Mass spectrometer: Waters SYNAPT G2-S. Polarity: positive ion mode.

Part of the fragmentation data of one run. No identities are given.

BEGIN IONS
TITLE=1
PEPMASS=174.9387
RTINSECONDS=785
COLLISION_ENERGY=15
107.0735 40
121.0894 15
131.0631 15
131.0702 18
135.0133 18
136.0181 24
136.0243 100
136.0865 19
137.1057 14
145.0762 35
146.0950 19
156.0796 16
158.1006 21
162.0909 31
END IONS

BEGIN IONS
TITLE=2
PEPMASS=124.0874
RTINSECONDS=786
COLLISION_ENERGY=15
100.9078 57
105.0298 50
117.0624 31
121.0018 29
124.0868 100
END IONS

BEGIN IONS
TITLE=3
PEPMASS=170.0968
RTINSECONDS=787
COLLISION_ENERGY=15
102.0478 44
118.0540 38
118.0637 31
129.0716 37
132.0554 46
142.0771 33
153.0674 42
154.0652 40
170.0948 100
END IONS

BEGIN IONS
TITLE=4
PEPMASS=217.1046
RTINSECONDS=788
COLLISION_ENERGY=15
104.9521 53
121.0676 34
123.0887 35
135.0558 41
144.0787 32
150.1015 35
157.0910 60
159.0942 38
160.0881 41
161.0962 100
162.0906 60
162.1057 82
174.1224 43
177.1415 37
END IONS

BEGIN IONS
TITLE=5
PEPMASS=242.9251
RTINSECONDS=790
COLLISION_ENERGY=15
124.0863 100
133.0793 14
149.8730 9
149.9185 9
162.8583 14
163.0640 12
179.9391 14
188.0968 22
191.0797 12
192.0705 21
202.0653 10
221.2656 28
230.0231 11
234.2010 18
END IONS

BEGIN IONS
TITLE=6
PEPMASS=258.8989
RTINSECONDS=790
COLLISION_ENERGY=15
117.0448 66
135.0680 71
162.0880 78
162.1022 73
176.1227 56
177.1035 68
200.0804 68
200.1057 100
202.1098 78
202.1321 56
207.0093 61
216.0158 59
216.0959 51
245.1427 63
END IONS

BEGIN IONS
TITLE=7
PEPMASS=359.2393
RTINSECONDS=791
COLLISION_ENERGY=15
117.0683 6
128.9259 17
186.2222 4
215.1012 7
255.1608 6
258.0267 7
261.1168 10
270.2196 9
282.1367 5
309.7520 7
313.1953 15
335.3249 9
356.7578 5
359.2407 100
END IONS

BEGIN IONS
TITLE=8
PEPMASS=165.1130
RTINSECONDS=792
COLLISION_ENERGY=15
107.0628 92
116.0495 100
123.0924 50
124.0848 38
137.0850 50
151.0638 44
165.1114 60
END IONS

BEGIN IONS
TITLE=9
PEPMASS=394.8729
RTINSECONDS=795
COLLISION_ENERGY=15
122.9250 31
150.0174 25
172.9866 25
177.8014 31
195.9413 25
252.7145 25
255.2431 48
272.1519 38
272.3360 27
278.8775 38
282.8926 35
314.0811 61
325.7077 100
370.0135 49
END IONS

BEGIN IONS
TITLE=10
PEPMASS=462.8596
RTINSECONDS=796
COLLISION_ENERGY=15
106.9513 39
108.9496 31
122.9260 100
174.9363 28
192.0078 45
223.8260 22
227.0889 38
235.0305 23
249.0451 24
272.1266 59
357.1519 26
422.1866 25
449.2241 52
452.3161 22
END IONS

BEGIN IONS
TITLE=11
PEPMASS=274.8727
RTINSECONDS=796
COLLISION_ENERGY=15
155.0732 24
162.1325 45
165.0453 34
175.0951 25
182.0946 36
183.0323 21
184.0816 20
185.0966 21
190.0688 25
201.0434 100
201.0494 97
202.1102 20
219.0926 32
223.1796 24
END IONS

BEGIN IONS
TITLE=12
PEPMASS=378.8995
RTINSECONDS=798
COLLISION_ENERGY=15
128.0517 27
136.8216 35
167.8111 33
186.0297 31
198.8505 25
231.1373 27
242.9539 24
250.1085 40
267.1458 27
272.8553 24
289.1948 50
318.2128 30
365.6791 100
366.7734 31
END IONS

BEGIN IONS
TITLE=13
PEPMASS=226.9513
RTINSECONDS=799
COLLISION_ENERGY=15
109.9242 52
111.0676 38
114.9011 42
131.0597 40
147.0813 81
156.0674 40
156.9717 42
170.0986 48
172.0988 40
188.1285 42
189.1140 100
193.8875 56
196.8616 60
214.1177 43
END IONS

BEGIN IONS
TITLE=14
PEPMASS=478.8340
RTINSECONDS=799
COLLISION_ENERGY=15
119.9231 7
122.9245 100
124.9233 13
200.9515 7
214.8897 6
245.3045 7
253.8046 9
275.9581 8
352.8188 8
369.2178 6
392.0363 6
394.3279 9
401.8058 5
418.1738 6
END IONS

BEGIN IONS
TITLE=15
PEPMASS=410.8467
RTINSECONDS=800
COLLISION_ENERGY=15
120.9880 54
122.9262 100
190.9112 40
216.8400 23
237.1147 25
274.8717 45
301.1443 54
342.4182 37
354.6809 50
367.1251 26
373.1407 43
394.7033 89
401.3176 28
END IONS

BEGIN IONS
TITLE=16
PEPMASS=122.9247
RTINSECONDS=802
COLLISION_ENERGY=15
101.0816 32
102.0368 35
104.1113 23
105.0354 27
107.0596 100
107.0730 28
109.0979 29
111.1372 90
112.0209 38
112.1412 25
114.0702 32
115.0892 40
116.1326 47
END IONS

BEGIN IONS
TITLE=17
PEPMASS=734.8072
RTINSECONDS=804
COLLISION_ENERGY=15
106.9511 100
122.9237 80
124.9226 27
158.9649 30
174.9360 31
190.9084 25
226.9500 30
242.9245 77
244.9265 24
258.8993 46
260.8990 27
326.8904 29
369.9373 24
446.8890 21
END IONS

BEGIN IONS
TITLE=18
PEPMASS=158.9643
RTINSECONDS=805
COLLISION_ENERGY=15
112.9664 57
116.9619 99
140.9127 42
143.0720 45
146.0827 100
END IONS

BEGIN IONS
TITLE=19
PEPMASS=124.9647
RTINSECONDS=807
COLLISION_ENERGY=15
105.0684 100
END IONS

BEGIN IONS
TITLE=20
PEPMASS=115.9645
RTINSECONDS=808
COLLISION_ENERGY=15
104.9722 100
106.8906 79
END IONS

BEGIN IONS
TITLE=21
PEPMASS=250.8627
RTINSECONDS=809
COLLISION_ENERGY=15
109.9702 71
111.9595 53
123.8949 52
150.9048 100
161.1335 55
163.9660 51
168.8630 49
171.1685 61
181.0084 65
187.0000 53
196.8507 47
208.0832 57
212.9366 75
229.9823 45
END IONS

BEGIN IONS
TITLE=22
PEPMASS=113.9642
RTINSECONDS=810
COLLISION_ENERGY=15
104.4082 58
107.3445 36
109.2029 45
109.7976 30
110.6787 29
111.6814 100
112.0787 22
END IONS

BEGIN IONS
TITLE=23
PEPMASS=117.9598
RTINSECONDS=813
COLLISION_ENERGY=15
103.0564 100
END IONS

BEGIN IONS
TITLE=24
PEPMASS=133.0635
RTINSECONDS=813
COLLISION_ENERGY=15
102.9579 100
129.2753 72
END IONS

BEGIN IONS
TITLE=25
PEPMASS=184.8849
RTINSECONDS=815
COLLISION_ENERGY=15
101.9557 6
139.0512 25
143.0144 100
END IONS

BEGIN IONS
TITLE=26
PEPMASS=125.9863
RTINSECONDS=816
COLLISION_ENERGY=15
100.7396 76
122.9141 100
END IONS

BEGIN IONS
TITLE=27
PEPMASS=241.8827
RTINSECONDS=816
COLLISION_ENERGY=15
116.9276 2
121.0678 6
126.0989 4
131.1675 2
137.9616 4
158.9282 6
160.8965 6
162.9210 3
172.8601 5
173.8596 4
174.8695 100
174.9236 4
183.9127 3
227.1793 31
END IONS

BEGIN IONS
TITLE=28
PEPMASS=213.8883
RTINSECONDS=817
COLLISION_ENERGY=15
101.9406 34
113.9645 14
122.9745 19
131.9280 17
131.9318 26
133.9278 16
133.9557 22
135.9277 17
165.0221 100
170.0665 38
173.0931 23
180.9900 25
182.0072 26
194.9051 21
END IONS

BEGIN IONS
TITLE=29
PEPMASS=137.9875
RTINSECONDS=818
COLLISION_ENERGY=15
100.0845 59
107.9068 74
119.9685 100
124.0118 67
135.8519 73
END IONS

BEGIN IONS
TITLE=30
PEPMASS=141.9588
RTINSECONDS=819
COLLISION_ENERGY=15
101.6443 79
102.0129 100
107.2679 61
135.0456 68
139.9406 52
END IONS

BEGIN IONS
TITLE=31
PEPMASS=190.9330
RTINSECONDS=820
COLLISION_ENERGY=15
107.0479 73
109.9028 70
111.9688 53
113.9628 63
117.9207 50
132.9026 93
133.9274 83
136.0483 63
139.9621 60
147.8375 100
149.9093 50
167.8083 73
168.9262 53
185.0990 90
END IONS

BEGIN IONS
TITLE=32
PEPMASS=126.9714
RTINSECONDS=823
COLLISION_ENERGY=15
102.7359 36
102.9094 29
104.9044 30
107.2680 42
107.4197 37
109.9357 100
114.7770 29
121.4886 39
END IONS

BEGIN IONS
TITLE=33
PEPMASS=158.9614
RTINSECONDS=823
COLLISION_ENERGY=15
157.0906 100
END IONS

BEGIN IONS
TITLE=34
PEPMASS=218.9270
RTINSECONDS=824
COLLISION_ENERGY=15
115.9673 100
118.9214 34
120.9496 23
133.9128 22
136.9319 39
137.9860 12
143.0741 37
144.9034 16
146.0659 18
148.9219 18
153.0521 19
173.0565 21
188.1244 19
188.9541 26
END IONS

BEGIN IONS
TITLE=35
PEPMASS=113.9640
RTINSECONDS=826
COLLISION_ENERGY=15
102.4254 68
104.9626 50
105.1866 100
END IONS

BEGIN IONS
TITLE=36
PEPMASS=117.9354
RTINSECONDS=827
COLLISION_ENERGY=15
109.0991 100
END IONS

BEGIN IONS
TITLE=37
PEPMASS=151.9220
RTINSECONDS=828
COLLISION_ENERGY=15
113.9656 100
114.1471 12
114.9685 9
138.7071 14
END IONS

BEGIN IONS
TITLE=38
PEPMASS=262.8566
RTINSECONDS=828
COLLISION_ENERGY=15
132.9043 31
133.9130 100
134.0225 12
135.9092 8
151.9189 12
151.9229 37
152.9212 18
153.9098 10
154.8934 8
172.8654 9
178.9056 11
180.0176 12
187.8405 9
215.7862 8
END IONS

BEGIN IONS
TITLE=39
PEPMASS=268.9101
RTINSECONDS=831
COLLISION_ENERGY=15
132.9019 100
150.9128 32
151.0265 22
167.8723 34
184.9396 22
186.1032 23
187.8799 39
191.0916 24
208.9400 29
210.8800 29
211.1227 26
212.8675 22
230.8642 23
261.7894 31
END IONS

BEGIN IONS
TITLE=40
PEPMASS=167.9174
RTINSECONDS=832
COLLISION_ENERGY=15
112.9543 100
113.9652 38
END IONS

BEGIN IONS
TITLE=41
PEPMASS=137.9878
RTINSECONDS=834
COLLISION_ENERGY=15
100.7800 66
108.5607 36
108.7134 36
110.5249 68
110.9567 40
115.2076 32
116.4543 30
117.5900 32
125.6122 34
125.9725 30
135.8622 100
END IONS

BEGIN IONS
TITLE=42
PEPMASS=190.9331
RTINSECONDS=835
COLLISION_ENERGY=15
101.9417 36
112.9583 56
113.0062 56
114.9653 24
123.0812 25
132.9042 100
150.9655 27
152.9057 30
164.9020 33
186.8033 22
END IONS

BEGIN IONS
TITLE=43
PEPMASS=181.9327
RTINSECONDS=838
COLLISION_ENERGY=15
102.9904 39
103.1431 100
116.9332 42
130.0887 61
142.8718 58
142.9604 44
149.0766 69
149.9130 39
155.0622 61
END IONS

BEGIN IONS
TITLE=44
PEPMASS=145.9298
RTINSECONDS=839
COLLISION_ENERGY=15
112.9563 4
113.2341 100
113.2780 4
END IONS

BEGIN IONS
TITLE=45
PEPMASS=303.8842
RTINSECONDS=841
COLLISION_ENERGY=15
128.8733 100
129.8759 23
144.8686 31
162.8771 47
172.8611 100
180.8665 18
202.8692 18
207.8745 19
207.8800 17
209.8731 97
209.8789 26
212.8701 26
214.8225 18
220.8381 20
END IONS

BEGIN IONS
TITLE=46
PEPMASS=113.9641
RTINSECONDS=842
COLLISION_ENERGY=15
108.3368 52
108.9743 100
END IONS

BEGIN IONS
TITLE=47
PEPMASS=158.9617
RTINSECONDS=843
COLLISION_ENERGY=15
115.0637 100
149.0820 97
154.8480 76
END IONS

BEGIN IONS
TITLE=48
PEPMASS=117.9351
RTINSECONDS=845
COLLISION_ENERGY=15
118.2345 100
END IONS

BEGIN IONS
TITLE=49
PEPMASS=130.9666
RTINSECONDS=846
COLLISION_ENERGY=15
122.7458 48
124.9629 100
END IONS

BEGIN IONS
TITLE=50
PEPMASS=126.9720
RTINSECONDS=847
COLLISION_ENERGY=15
118.9655 100
END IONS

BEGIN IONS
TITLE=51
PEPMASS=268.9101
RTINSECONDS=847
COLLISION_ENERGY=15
132.9031 100
145.1804 52
159.9096 29
166.9373 42
167.9187 24
168.8756 36
170.8697 36
172.9259 70
177.8985 41
178.9118 26
210.8783 36
228.8889 42
235.8293 27
264.7995 27
END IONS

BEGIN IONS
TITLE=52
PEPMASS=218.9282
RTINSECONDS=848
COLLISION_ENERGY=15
118.9201 37
118.9249 100
120.9498 84
132.9056 52
133.9130 97
139.9402 46
150.9166 50
215.8647 82
END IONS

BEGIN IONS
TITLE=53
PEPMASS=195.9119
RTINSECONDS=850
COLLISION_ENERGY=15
117.9330 51
124.9031 58
131.9106 60
132.9035 100
133.1614 58
133.9811 40
136.1551 96
136.9332 49
153.0023 42
155.9009 51
159.2016 69
177.1981 98
185.0470 42
194.0448 69
END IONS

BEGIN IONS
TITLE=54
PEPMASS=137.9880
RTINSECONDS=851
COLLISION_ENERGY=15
124.4222 100
END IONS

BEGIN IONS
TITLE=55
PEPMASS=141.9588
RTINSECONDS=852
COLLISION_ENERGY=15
102.0149 100
133.4444 95
END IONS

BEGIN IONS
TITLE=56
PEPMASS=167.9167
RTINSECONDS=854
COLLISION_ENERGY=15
110.9617 77
113.0860 48
120.9317 45
126.0302 100
161.8849 45
END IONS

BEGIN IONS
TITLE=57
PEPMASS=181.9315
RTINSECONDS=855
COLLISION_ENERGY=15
112.3772 100
130.8875 75
END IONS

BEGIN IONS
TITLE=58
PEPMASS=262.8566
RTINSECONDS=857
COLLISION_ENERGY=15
132.9021 21
132.9084 19
133.9125 99
146.8810 25
151.9240 100
153.1780 18
153.9440 51
158.9731 24
181.0432 24
184.8652 16
196.2132 17
206.0472 18
212.7629 23
215.9578 16
END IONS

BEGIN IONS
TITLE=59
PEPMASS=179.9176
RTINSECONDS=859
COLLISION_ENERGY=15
151.0315 35
151.4679 100
164.0417 55
END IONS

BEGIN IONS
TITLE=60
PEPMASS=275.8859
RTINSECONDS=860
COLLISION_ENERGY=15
131.8817 20
132.9056 62
133.9109 28
133.9148 43
148.9108 29
149.9071 86
151.9243 67
161.0828 30
167.9187 42
172.8623 20
177.8931 24
195.9110 50
195.9159 28
201.0477 100
END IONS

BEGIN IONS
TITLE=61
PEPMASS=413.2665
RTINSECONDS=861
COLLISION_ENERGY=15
172.8569 29
189.8651 56
265.8006 37
267.8495 31
278.8300 32
283.2984 29
293.8323 53
311.0513 31
311.8367 52
324.3149 34
326.7997 31
355.8025 31
372.8080 40
413.2627 100
END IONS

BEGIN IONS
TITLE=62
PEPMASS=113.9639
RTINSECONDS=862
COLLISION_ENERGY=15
106.5216 76
106.8732 50
108.6687 56
112.0533 100
112.2481 56
END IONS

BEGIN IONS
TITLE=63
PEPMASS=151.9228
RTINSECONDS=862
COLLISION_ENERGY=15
113.9636 100
END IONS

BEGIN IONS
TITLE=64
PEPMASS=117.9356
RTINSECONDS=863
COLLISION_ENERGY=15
106.6256 100
END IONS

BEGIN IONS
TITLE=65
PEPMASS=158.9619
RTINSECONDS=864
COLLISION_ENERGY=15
114.9592 100
END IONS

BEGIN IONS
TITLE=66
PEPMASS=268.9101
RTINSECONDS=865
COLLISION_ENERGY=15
104.9448 46
125.0776 47
135.1117 52
148.9219 45
150.9162 43
153.9603 52
170.9160 48
174.0149 78
184.9425 50
206.0208 69
206.8667 48
209.9574 41
210.8819 100
267.1742 52
END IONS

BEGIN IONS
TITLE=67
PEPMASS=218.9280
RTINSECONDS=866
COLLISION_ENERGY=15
111.8910 100
113.9608 52
118.9249 52
120.9521 100
128.0140 53
129.1220 44
132.9029 50
133.9097 50
134.9086 72
149.0289 75
149.9291 66
151.9254 50
159.9545 94
217.0865 100
END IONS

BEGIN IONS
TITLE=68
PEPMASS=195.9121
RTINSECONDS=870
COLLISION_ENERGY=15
113.9632 31
114.9451 98
115.8608 34
117.9604 100
121.9095 33
145.0766 41
156.9604 80
189.9802 29
END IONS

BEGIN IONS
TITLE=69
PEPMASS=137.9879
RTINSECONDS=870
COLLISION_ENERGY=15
138.0562 100
END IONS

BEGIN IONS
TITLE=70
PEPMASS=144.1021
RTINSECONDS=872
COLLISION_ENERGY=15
111.4595 23
144.1031 100
END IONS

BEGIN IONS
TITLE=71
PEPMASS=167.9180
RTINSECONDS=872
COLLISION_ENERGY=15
152.0647 100
END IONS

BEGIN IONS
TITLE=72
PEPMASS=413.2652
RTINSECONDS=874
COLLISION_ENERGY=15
187.8836 39
248.8278 45
249.8369 100
257.7928 37
263.9653 69
267.8643 35
294.8144 47
297.8452 37
301.8055 73
311.8310 45
326.7994 57
346.2221 75
353.7632 53
389.8752 49
END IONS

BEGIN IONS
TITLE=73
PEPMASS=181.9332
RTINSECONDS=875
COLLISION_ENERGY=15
100.9597 100
END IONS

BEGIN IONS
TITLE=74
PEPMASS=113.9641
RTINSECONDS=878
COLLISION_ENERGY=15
108.7615 100
112.3312 83
END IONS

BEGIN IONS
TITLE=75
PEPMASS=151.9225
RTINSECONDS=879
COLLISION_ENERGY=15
148.2607 100
END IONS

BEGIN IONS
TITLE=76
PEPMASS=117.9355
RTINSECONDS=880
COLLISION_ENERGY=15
102.8081 100
END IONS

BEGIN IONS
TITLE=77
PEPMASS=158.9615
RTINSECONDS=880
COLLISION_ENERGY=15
106.0672 44
113.9648 100
116.0706 50
143.0757 48
144.1332 28
153.1125 61
END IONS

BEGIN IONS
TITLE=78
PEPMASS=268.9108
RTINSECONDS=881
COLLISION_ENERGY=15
103.0101 100
148.9237 40
155.0491 48
160.8798 36
164.9357 39
167.0109 40
167.0741 62
185.8627 43
191.9271 36
194.9845 52
214.9939 50
217.0899 39
221.0707 67
263.7088 34
END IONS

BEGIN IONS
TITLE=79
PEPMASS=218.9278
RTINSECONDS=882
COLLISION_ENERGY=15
117.0707 40
130.9251 33
150.9139 28
151.9236 32
164.1032 32
177.0468 100
188.0915 32
188.2014 35
199.9303 43
203.9560 87
212.1554 42
END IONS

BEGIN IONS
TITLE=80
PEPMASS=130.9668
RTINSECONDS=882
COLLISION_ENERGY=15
105.8883 100
END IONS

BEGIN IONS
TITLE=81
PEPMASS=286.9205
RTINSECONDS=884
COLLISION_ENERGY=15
113.9084 15
157.8999 20
159.9028 8
167.9178 8
171.8583 9
172.8626 10
192.8663 9
199.8577 10
209.8731 100
209.9375 16
210.8783 16
227.8825 42
229.8778 12
250.9078 31
END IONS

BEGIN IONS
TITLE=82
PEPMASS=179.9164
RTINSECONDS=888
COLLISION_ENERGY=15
120.9568 87
134.9387 100
136.0206 38
138.9656 54
END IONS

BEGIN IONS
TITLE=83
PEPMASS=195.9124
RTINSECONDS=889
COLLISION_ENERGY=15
107.0847 56
139.8579 100
165.0283 35
171.1508 67
180.9861 27
186.1464 31
END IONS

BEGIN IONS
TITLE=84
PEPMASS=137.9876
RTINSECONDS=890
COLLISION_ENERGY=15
106.2079 100
135.0279 69
END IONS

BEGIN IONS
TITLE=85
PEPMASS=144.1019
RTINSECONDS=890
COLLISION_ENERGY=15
144.0950 100
END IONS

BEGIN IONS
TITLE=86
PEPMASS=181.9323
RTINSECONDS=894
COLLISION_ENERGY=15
164.9980 100
END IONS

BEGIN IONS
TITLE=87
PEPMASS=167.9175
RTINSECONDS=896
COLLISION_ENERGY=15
152.0128 100
END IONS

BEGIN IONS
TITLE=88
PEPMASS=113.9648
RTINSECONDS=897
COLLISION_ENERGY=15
107.6366 100
111.3795 55
END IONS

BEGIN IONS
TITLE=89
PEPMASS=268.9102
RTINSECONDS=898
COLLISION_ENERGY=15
132.9030 39
133.9152 49
149.9055 33
172.8653 60
177.8635 44
179.0782 53
210.8783 62
210.8860 100
211.8729 51
212.8786 56
213.8514 44
213.8670 62
230.8733 62
248.8866 49
END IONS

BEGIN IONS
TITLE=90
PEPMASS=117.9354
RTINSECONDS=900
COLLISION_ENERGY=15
105.0308 100
END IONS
